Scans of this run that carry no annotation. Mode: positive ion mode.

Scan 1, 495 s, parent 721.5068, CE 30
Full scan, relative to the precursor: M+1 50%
strong (>30%): 59.061

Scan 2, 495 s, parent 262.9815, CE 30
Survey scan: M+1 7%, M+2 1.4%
strong (>30%): 104.993
weak (<5%): 116.071

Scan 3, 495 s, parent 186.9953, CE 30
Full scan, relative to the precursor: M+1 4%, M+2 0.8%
strong (>30%): 104.993

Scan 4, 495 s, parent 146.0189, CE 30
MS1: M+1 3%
strong (>30%): 66.953 62.984 78.009

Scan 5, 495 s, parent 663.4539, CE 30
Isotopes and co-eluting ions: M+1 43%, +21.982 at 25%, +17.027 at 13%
strong (>30%): 495.266 439.203
medium (5-30%): 551.329 383.141
weak (<5%): 57.071

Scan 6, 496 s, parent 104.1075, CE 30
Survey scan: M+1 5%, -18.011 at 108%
strong (>30%): 104.107 60.082
weak (<5%): 58.066 59.074

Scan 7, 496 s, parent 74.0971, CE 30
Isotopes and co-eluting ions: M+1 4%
strong (>30%): 74.097
weak (<5%): 56.050 59.074 57.046 57.034 58.066

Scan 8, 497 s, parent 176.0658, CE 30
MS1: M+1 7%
strong (>30%): 176.066
medium (5-30%): 117.055
weak (<5%): 87.045 118.086

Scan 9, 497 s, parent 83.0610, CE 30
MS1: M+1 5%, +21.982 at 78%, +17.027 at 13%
strong (>30%): 83.061
weak (<5%): 56.050 55.055

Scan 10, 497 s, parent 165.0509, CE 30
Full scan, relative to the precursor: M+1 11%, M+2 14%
strong (>30%): 120.081
medium (5-30%): 143.036
weak (<5%): 72.082 131.049 125.025 142.035 120.020 149.060

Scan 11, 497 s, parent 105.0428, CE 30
strong (>30%): 61.085 60.082
medium (5-30%): 61.079 69.049 74.056

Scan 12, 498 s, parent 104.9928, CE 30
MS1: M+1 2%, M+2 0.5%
strong (>30%): 61.085 60.082
medium (5-30%): 91.064

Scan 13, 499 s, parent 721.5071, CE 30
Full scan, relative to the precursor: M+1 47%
strong (>30%): 59.061

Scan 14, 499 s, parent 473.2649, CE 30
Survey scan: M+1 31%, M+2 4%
strong (>30%): 59.061
weak (<5%): 176.066

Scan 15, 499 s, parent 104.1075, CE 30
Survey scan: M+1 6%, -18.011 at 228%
strong (>30%): 104.108 60.082
weak (<5%): 58.066 59.074

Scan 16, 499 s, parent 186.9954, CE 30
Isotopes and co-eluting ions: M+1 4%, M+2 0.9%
strong (>30%): 104.993

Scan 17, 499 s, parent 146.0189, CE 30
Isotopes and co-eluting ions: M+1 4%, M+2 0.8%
strong (>30%): 128.107 84.081 119.841 100.031 73.907 86.966 103.980 50.923 51.998

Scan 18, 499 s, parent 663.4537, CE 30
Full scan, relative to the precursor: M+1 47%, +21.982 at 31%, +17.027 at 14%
strong (>30%): 495.266 439.204
medium (5-30%): 551.329 383.141
weak (<5%): 57.071

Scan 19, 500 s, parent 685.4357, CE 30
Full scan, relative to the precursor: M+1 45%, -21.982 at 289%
strong (>30%): 685.436
weak (<5%): 670.413

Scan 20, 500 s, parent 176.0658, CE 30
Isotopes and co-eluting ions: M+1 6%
strong (>30%): 176.066
weak (<5%): 117.055 87.045

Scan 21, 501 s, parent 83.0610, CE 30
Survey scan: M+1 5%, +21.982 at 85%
strong (>30%): 83.061
weak (<5%): 56.050 55.055 55.030 70.898

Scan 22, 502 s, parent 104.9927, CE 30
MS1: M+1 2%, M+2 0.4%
strong (>30%): 61.085 60.082 90.096

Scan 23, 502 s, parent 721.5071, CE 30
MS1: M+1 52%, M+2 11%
strong (>30%): 59.061

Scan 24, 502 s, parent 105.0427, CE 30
strong (>30%): 61.085 60.081
medium (5-30%): 68.097 55.914

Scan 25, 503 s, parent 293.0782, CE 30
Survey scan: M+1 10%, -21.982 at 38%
strong (>30%): 252.052 270.062 293.078
medium (5-30%): 128.954 206.070
weak (<5%): 224.081 86.097

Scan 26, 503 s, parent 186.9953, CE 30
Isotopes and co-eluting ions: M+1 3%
strong (>30%): 104.993

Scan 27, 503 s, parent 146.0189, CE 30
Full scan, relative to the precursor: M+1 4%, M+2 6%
strong (>30%): 128.107 84.081 53.909 137.148 102.908

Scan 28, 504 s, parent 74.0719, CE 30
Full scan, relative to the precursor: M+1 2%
strong (>30%): 57.046 74.072

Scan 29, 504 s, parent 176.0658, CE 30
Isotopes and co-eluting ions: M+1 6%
strong (>30%): 176.066
weak (<5%): 117.055 87.045

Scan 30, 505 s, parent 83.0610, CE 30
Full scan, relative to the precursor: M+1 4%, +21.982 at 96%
strong (>30%): 83.061
weak (<5%): 56.050 55.030 58.088

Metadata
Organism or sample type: Mus musculus
Acquired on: Thermo Q Exactive HF-X Orbitrap
Study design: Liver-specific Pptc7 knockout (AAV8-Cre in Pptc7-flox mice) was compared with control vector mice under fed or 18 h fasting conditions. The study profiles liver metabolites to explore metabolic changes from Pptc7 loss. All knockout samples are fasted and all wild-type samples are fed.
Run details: method: HILIC positive mode; material: Liver; extract: acetonitrile/methanol/water 4/4/2; treatment: fasting 18 h; genotype: hepatic Pptc7 knockout
Project: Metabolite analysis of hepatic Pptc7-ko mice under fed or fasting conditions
